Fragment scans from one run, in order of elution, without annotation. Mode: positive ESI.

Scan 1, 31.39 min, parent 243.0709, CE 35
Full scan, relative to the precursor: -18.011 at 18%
225.135: 999 / 234.293: 143 / 201.874: 127 / 165.043: 43 / 223.996: 42 / 226.157: 35 / 227.746: 33 / 197.196: 31 / 230.936: 26 / 143.003: 26 / 199.084: 26

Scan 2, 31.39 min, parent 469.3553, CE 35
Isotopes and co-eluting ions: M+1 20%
452.939: 999 / 298.155: 655 / 453.960: 519 / 451.077: 403 / 425.103: 386 / 355.156: 184 / 427.775: 158 / 380.929: 155 / 332.875: 143 / 459.960: 130 / 454.927: 127 / 445.906: 116 / 422.964: 102 / 405.826: 98 / 394.872: 96 / 458.301: 80 / 348.858: 76 / 409.124: 76 / 413.088: 74 / 440.489: 73 / 370.970: 72 / 339.136: 66 / 377.203: 64 / 314.968: 63 / 293.003: 62 / 308.932: 61 / 426.159: 61 / 446.680: 53

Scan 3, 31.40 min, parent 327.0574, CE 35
236.955: 999 / 162.980: 913 / 236.256: 254 / 147.021: 188 / 179.092: 134 / 121.066: 43 / 105.020: 35 / 281.096: 31 / 194.880: 26 / 250.991: 23 / 152.993: 23 / 309.288: 21 / 269.041: 20

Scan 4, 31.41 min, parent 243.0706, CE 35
225.181: 999 / 202.000: 175 / 235.067: 126 / 235.728: 67 / 226.000: 48 / 215.033: 42 / 207.247: 41 / 221.788: 32 / 228.935: 32 / 205.061: 28 / 213.071: 25 / 189.156: 24 / 165.002: 21 / 198.137: 21

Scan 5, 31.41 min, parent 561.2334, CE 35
545.235: 999 / 339.050: 955 / 543.270: 775 / 500.096: 754 / 474.486: 706 / 500.982: 426 / 472.575: 424 / 529.217: 383 / 514.966: 322 / 473.554: 272 / 544.602: 269 / 515.969: 255 / 471.006: 253 / 519.801: 234 / 546.153: 217 / 235.260: 182 / 512.020: 165 / 463.175: 161 / 369.015: 154 / 521.593: 143 / 398.904: 138 / 506.083: 134 / 511.289: 125 / 499.445: 117 / 475.408: 107 / 376.920: 106 / 542.528: 97 / 469.044: 97

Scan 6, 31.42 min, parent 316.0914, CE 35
298.181: 999 / 297.241: 790 / 273.058: 699 / 261.135: 695 / 287.733: 594 / 308.139: 571 / 301.193: 567 / 258.838: 565 / 187.243: 485 / 303.185: 462 / 288.349: 435 / 274.920: 420 / 307.120: 400 / 243.267: 373 / 309.021: 368 / 302.317: 355 / 235.234: 347 / 245.104: 263 / 284.325: 253 / 134.004: 242 / 269.056: 237 / 255.210: 235 / 285.310: 215 / 304.128: 208 / 177.070: 202 / 231.092: 199 / 151.017: 192 / 262.220: 179

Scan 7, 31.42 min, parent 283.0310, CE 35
267.072: 999 / 266.184: 249 / 251.062: 70 / 265.230: 53 / 268.108: 32 / 247.163: 29

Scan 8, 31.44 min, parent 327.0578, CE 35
236.890: 999 / 163.008: 971 / 236.231: 290 / 147.077: 213 / 178.966: 153 / 121.087: 66 / 309.193: 36 / 251.045: 35 / 104.968: 32 / 152.923: 23 / 113.144: 20

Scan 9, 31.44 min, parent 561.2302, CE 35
545.000: 999 / 474.160: 865 / 499.931: 807 / 339.077: 510 / 473.295: 436 / 543.148: 432 / 529.090: 407 / 514.943: 367 / 501.026: 345 / 235.274: 334 / 544.115: 306 / 515.931: 258 / 542.406: 255 / 545.831: 213 / 464.148: 202 / 533.534: 200 / 498.935: 160 / 551.949: 145 / 475.205: 142 / 547.320: 141 / 442.378: 129 / 517.316: 125 / 537.719: 121 / 323.050: 117 / 539.329: 104 / 470.101: 103 / 327.180: 99 / 455.212: 99

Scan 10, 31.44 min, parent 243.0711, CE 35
225.105: 999 / 201.973: 250 / 193.236: 60 / 215.137: 54 / 171.003: 54 / 172.111: 36 / 212.164: 36 / 211.255: 35 / 199.165: 35 / 168.988: 31 / 141.177: 23

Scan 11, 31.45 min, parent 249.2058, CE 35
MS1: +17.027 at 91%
205.013: 999 / 173.042: 353 / 221.108: 293 / 206.115: 165 / 208.037: 151 / 233.047: 123 / 223.134: 117 / 207.188: 105 / 222.257: 103 / 114.976: 102 / 175.134: 83 / 203.072: 81 / 234.182: 68 / 117.157: 54 / 231.145: 51 / 164.982: 49 / 161.012: 46 / 193.106: 46 / 224.022: 44 / 191.158: 28 / 211.974: 26 / 239.089: 26 / 179.156: 24 / 189.121: 22

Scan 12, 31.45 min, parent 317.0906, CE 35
299.144: 999 / 298.204: 864 / 285.170: 570 / 289.216: 369 / 271.231: 337 / 301.127: 300 / 293.708: 259 / 247.073: 253 / 245.092: 242 / 276.148: 225 / 242.949: 178 / 273.114: 160 / 257.151: 130 / 260.885: 130 / 284.279: 129 / 252.942: 122 / 262.284: 114 / 279.050: 100 / 287.191: 97 / 223.134: 96 / 309.742: 95 / 105.143: 93 / 225.059: 84 / 266.177: 81 / 288.139: 77 / 221.079: 64 / 216.075: 63 / 277.082: 57

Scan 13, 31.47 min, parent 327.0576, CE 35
236.878: 999 / 162.912: 781 / 147.121: 176 / 178.978: 123 / 235.977: 82 / 121.040: 43 / 105.043: 41 / 281.113: 37 / 250.924: 32 / 309.247: 24 / 284.196: 21 / 285.741: 20

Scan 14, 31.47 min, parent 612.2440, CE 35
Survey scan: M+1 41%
344.182: 999 / 450.237: 651 / 399.221: 565 / 449.256: 429 / 398.240: 398 / 177.079: 392 / 579.248: 265 / 397.263: 216 / 269.115: 171 / 448.185: 108 / 181.203: 101 / 438.332: 80 / 367.206: 69 / 195.020: 68 / 451.164: 63 / 580.279: 59 / 196.160: 54 / 400.235: 53 / 594.225: 50 / 593.436: 48 / 437.253: 48 / 366.236: 46 / 370.199: 42 / 369.310: 36 / 368.313: 31 / 237.123: 30 / 409.096: 28 / 236.062: 28

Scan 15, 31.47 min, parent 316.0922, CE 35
298.161: 999 / 273.061: 975 / 274.983: 827 / 261.085: 513 / 179.137: 464 / 269.971: 414 / 212.754: 391 / 265.290: 369 / 293.320: 363 / 308.875: 341 / 239.049: 329 / 287.723: 310 / 245.153: 269 / 230.203: 240 / 300.345: 209 / 300.957: 203 / 274.314: 183 / 279.200: 173 / 251.153: 173 / 251.994: 171 / 216.169: 136 / 206.997: 132 / 288.358: 114 / 294.906: 100 / 243.218: 91 / 271.856: 91 / 252.861: 91 / 285.212: 91

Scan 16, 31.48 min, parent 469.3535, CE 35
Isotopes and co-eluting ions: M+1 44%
452.944: 999 / 451.072: 784 / 453.845: 629 / 424.996: 494 / 380.830: 296 / 410.207: 289 / 425.880: 268 / 452.298: 258 / 405.672: 159 / 339.084: 159 / 427.959: 152 / 403.872: 142 / 298.200: 137 / 423.101: 132 / 444.115: 126 / 352.878: 124 / 394.930: 122 / 355.206: 120 / 325.090: 115 / 399.936: 109 / 460.050: 104 / 332.909: 103 / 424.077: 94 / 454.784: 91 / 445.906: 88 / 412.979: 87 / 450.411: 87 / 382.443: 82

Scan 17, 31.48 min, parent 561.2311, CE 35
500.005: 999 / 545.104: 950 / 474.310: 744 / 529.055: 688 / 473.042: 627 / 500.924: 627 / 339.108: 605 / 543.289: 554 / 514.619: 319 / 544.164: 262 / 542.521: 249 / 235.292: 243 / 545.940: 239 / 517.659: 216 / 498.993: 196 / 464.160: 169 / 469.318: 153 / 281.151: 150 / 446.779: 143 / 467.036: 138 / 548.558: 137 / 537.729: 136 / 484.838: 131 / 434.766: 130 / 505.581: 124 / 465.013: 124 / 533.274: 114 / 538.525: 112

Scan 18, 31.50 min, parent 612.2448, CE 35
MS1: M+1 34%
344.159: 999 / 177.084: 366 / 399.194: 308 / 450.245: 302 / 449.261: 217 / 398.291: 205 / 269.117: 169 / 579.281: 147 / 181.200: 99 / 397.256: 92 / 448.291: 68 / 451.305: 49 / 438.205: 48 / 594.135: 39 / 367.135: 39 / 194.921: 37 / 369.212: 35 / 196.066: 33 / 437.235: 33 / 368.176: 31 / 209.088: 30 / 436.323: 26 / 366.206: 25 / 409.223: 24 / 370.274: 22 / 395.139: 22

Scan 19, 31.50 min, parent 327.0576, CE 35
236.941: 999 / 162.965: 946 / 236.294: 286 / 147.132: 181 / 179.004: 146 / 251.067: 64 / 281.025: 60 / 120.954: 53 / 309.324: 48 / 284.095: 45 / 270.245: 40 / 105.020: 33 / 283.019: 30 / 153.038: 27 / 175.072: 25 / 286.034: 23 / 107.113: 21

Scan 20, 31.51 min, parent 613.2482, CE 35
344.192: 999 / 177.107: 388 / 269.103: 157 / 345.172: 135 / 181.206: 83 / 451.167: 45 / 448.215: 44 / 409.104: 42 / 450.169: 37 / 400.237: 35 / 398.281: 32 / 178.193: 31 / 399.230: 30 / 209.156: 20

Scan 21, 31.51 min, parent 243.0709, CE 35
225.197: 999 / 202.010: 171 / 221.865: 93 / 211.182: 49 / 207.000: 47 / 201.206: 47 / 234.264: 45 / 215.263: 42 / 227.197: 35 / 192.947: 28 / 207.985: 23 / 217.014: 23 / 147.146: 20

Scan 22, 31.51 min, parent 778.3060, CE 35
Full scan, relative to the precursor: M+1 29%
755.614: 999 / 765.746: 724 / 675.382: 470 / 714.131: 448 / 632.120: 382 / 757.645: 374 / 616.459: 349 / 555.720: 326 / 659.742: 317 / 563.184: 298 / 742.120: 227 / 316.843: 211 / 633.075: 208 / 763.226: 198 / 595.354: 194 / 610.503: 180 / 430.136: 174 / 715.505: 167 / 731.783: 160 / 558.957: 159 / 631.237: 158 / 702.872: 141 / 366.892: 135 / 384.084: 134 / 664.379: 132 / 599.275: 129 / 676.456: 128 / 580.717: 116

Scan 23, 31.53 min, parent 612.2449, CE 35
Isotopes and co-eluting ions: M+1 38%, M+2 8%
344.154: 999 / 177.135: 328 / 450.199: 200 / 399.208: 191 / 269.127: 180 / 449.274: 148 / 398.215: 113 / 579.298: 91 / 181.129: 78 / 397.241: 72 / 367.217: 35 / 438.295: 30 / 594.256: 30 / 448.306: 30 / 395.151: 29 / 195.049: 28 / 409.260: 28 / 451.215: 27 / 370.168: 23 / 400.147: 20

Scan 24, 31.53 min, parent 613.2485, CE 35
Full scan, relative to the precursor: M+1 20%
344.121: 999 / 177.046: 377 / 269.107: 170 / 345.095: 131 / 181.182: 87 / 451.248: 40 / 178.137: 36 / 448.194: 34 / 400.240: 30 / 450.306: 29 / 399.113: 28 / 395.115: 24 / 409.128: 22 / 580.234: 21

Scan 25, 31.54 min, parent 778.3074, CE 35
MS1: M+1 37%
760.053: 999 / 733.837: 579 / 753.114: 578 / 404.270: 569 / 738.238: 498 / 618.379: 438 / 748.293: 416 / 605.845: 405 / 564.096: 387 / 668.217: 368 / 573.349: 361 / 584.075: 351 / 678.291: 351 / 627.923: 340 / 281.209: 320 / 731.724: 314 / 766.495: 304 / 329.660: 293 / 542.436: 288 / 744.322: 277 / 603.624: 250 / 742.231: 245 / 615.194: 229 / 760.838: 229 / 467.467: 212 / 633.223: 212 / 586.053: 196 / 415.208: 164

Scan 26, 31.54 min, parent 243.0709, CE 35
225.089: 999 / 201.957: 509 / 234.941: 214 / 197.148: 125 / 221.154: 95 / 200.054: 81 / 157.146: 74 / 215.122: 67 / 169.095: 57 / 223.138: 57 / 130.114: 42 / 198.876: 42 / 129.099: 42 / 119.110: 30 / 229.198: 30 / 135.123: 30 / 190.886: 26 / 205.048: 22 / 149.187: 21

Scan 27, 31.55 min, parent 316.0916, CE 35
298.274: 999 / 272.978: 614 / 260.942: 532 / 288.153: 403 / 297.340: 331 / 307.141: 302 / 295.132: 293 / 274.970: 281 / 279.184: 246 / 244.142: 245 / 236.857: 186 / 272.089: 177 / 305.219: 177 / 299.739: 153 / 119.924: 150 / 255.231: 148 / 239.056: 139 / 285.216: 136 / 296.007: 124 / 289.358: 111 / 163.144: 102 / 232.950: 97 / 298.951: 94 / 276.052: 88 / 136.112: 83 / 178.082: 80 / 224.976: 79 / 236.047: 76

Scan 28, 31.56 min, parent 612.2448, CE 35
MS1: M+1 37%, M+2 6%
344.175: 999 / 177.099: 353 / 450.237: 235 / 399.254: 212 / 269.007: 180 / 449.262: 142 / 398.377: 134 / 579.255: 88 / 181.189: 60 / 397.306: 53 / 448.304: 43 / 451.200: 35 / 409.301: 27 / 367.296: 27 / 369.309: 26 / 400.281: 26 / 594.198: 24 / 438.273: 24 / 194.807: 22 / 196.200: 20

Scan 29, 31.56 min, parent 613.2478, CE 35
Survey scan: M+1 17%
344.185: 999 / 177.181: 350 / 269.087: 178 / 345.232: 124 / 181.105: 73 / 451.182: 42 / 448.175: 33 / 178.111: 30 / 399.226: 27 / 450.152: 26 / 400.177: 26 / 395.143: 25 / 409.230: 24 / 580.401: 23 / 270.209: 23 / 398.280: 22

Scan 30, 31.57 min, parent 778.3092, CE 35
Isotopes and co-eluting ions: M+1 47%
760.266: 999 / 664.545: 697 / 691.218: 691 / 740.016: 548 / 672.198: 465 / 668.100: 434 / 759.354: 403 / 516.752: 359 / 315.227: 309 / 498.319: 305 / 416.879: 299 / 619.811: 282 / 367.240: 279 / 481.746: 275 / 474.127: 271 / 597.464: 269 / 734.064: 267 / 347.300: 264 / 632.839: 253 / 605.413: 249 / 673.812: 247 / 775.930: 246 / 714.173: 246 / 715.004: 245 / 607.065: 223 / 615.969: 220 / 615.139: 220 / 499.213: 194

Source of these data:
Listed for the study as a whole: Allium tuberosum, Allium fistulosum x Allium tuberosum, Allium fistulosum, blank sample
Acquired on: LTQ-FT (Thermo Fisher Scientific)
This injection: tissue: leaf; organism: Allium fistulosum x Allium tuberosum; cultivar: Nakamidori
Project: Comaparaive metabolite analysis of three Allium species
